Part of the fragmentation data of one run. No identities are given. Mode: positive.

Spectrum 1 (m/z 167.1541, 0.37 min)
# mass,int
84.9601,999
167.1540,301
102.9705,250
120.9808,130
144.9973,108
143.9965,90
128.0192,86
130.9816,51
146.0294,47
125.9862,43
118.0349,23
138.9912,22

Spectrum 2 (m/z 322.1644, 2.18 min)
# mass,int
322.1643,999
80.9484,52
276.1230,42
90.9771,40
128.9537,40
226.8221,27
134.1232,26
111.1229,25
205.9989,25
124.9847,25
70.0291,24
53.9730,23
65.9922,22
111.9905,22

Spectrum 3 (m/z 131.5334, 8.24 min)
# mass,int
88.0046,999
97.0098,516
115.9641,415
89.0023,414
98.0075,278
117.9596,185
116.9720,49
100.0142,47
111.0203,40
121.9661,25
62.9297,23
112.0182,20
118.9673,20
90.0011,20

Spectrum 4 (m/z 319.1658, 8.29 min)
# mass,int
319.1659,999
184.8887,286
90.9769,44
252.8758,39
213.1128,22
182.8941,15
237.1132,9
278.1391,9
107.0605,8
250.9162,7
106.9507,7
64.9780,6

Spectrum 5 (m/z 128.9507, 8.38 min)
# mass,int
87.0044,999
113.9637,761
96.0096,122
77.9992,72
86.0068,70
111.9685,47
112.9669,23

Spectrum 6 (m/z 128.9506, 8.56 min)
# mass,int
87.0044,999
113.9637,791
96.0096,116
77.9991,83
86.0068,58
111.9684,50

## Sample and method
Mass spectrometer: Q Exactive
Run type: pooled QC
Project: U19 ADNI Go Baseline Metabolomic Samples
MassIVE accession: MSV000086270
